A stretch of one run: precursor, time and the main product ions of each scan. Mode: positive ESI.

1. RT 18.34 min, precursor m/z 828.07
255.221=3.6;339.982=44.8;452.901=5.4;454.000=100.0;630.492=2.1;635.532=5.6;651.560=2.2;716.723=2.1;741.721=2.6;751.699=2.3;759.532=4.7;797.562=3.3;809.665=5.1;811.003=71.6;811.696=10.3;819.479=8.9

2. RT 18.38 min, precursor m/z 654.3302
598.312=12.2;636.548=33.3;637.424=100.0

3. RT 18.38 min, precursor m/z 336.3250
95.085=21.3;97.101=12.3;109.101=18.0;111.116=6.8;114.091=9.2;121.101=10.4;123.117=13.9;128.107=7.8;133.101=6.6;135.117=12.0;137.132=8.4;142.122=6.6;147.116=8.1;149.132=8.8;151.148=6.8;161.132=7.0;163.148=6.5;165.163=6.4;175.148=6.7;301.288=60.3;319.299=100.0;336.324=95.7

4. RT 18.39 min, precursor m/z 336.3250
151.127=2.1;170.166=2.7;198.151=4.0;212.220=3.8;224.224=2.4;226.182=4.5;235.196=2.3;238.257=2.8;240.257=4.6;254.177=3.7;266.319=3.8;280.279=3.0;301.292=31.4;318.314=10.0;319.333=100.0

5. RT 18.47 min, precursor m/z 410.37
210.244=10.5;227.290=3.5;280.216=4.4;287.286=4.0;288.214=5.3;289.228=5.4;298.225=5.0;312.385=3.5;322.284=5.1;337.401=6.3;347.336=5.0;350.340=11.0;352.349=35.1;353.332=5.1;354.208=8.1;364.343=9.6;365.259=11.8;369.187=13.5;375.368=4.9;378.257=3.7;392.332=100.0;393.307=45.9

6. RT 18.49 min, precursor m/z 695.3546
184.118=3.4;228.228=3.1;310.196=3.4;553.530=4.4;583.509=3.7;601.546=3.7;608.257=4.0;619.473=4.5;621.444=2.9;632.628=2.9;634.733=3.8;635.620=6.5;637.511=11.7;639.479=4.0;642.560=4.3;660.633=3.1;663.846=3.1;676.962=9.1;677.797=26.3;678.537=20.0;686.742=100.0;687.562=4.8

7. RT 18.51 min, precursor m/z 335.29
109.090=7.1;123.094=12.2;131.150=4.1;163.164=5.4;165.214=8.1;177.178=5.1;193.129=5.8;195.212=6.2;209.070=6.7;219.228=4.9;221.221=4.4;223.178=6.5;237.252=7.4;251.241=6.7;261.276=3.9;265.240=10.1;277.286=5.3;279.226=8.5;289.350=5.3;299.335=16.6;317.292=100.0;318.322=7.4

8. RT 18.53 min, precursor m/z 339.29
113.132=2.3;123.157=2.6;195.175=2.1;237.262=4.1;251.263=2.3;255.299=2.4;263.292=2.0;265.321=3.8;269.183=5.8;279.328=3.3;281.304=4.3;283.245=20.2;293.283=28.1;304.366=2.4;321.305=100.0;322.246=7.0

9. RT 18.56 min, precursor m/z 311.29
81.100=9.1;95.130=22.1;97.121=9.5;109.146=46.5;123.151=36.5;125.162=11.2;127.122=16.3;137.183=27.2;149.173=13.5;151.187=100.0;165.194=47.7;169.131=6.9;177.221=10.6;179.223=20.4;191.206=31.6;205.207=15.9;219.231=7.0;249.237=10.1;255.220=6.4;267.302=8.9;275.308=94.8;293.297=71.8

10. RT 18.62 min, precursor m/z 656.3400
463.318=3.1;544.390=2.4;580.353=2.1;598.555=2.1;600.321=6.1;611.319=7.5;612.460=2.6;621.488=2.3;637.472=4.2;638.719=20.2;639.354=100.0;640.066=2.3

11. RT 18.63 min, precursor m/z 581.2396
141.070=4.0;147.117=21.3;161.132=2.2;163.015=4.5;175.015=3.0;189.164=2.9;227.047=4.5;239.047=20.7;283.109=2.9;295.109=5.4;337.023=100.0;338.027=6.6;393.086=71.3;394.089=6.2;413.054=6.3;469.117=43.1;470.120=5.2;525.180=69.4;526.183=10.5;581.242=27.7

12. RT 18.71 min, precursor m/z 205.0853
106.955=2.2;135.054=37.2;147.089=8.0;149.030=100.0;159.157=3.9;177.202=11.1;187.196=10.1

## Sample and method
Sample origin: Homo sapiens
Mass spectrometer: LTQ Orbitrap Velos
Extract: MPLEx chloroform phase (lipids)
Time: 48 h
Treatment: mock infection
Material: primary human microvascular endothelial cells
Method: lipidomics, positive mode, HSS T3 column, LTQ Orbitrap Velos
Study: Primary human microvascular endothelial cells lipidome response to an icMERS (GNPS)
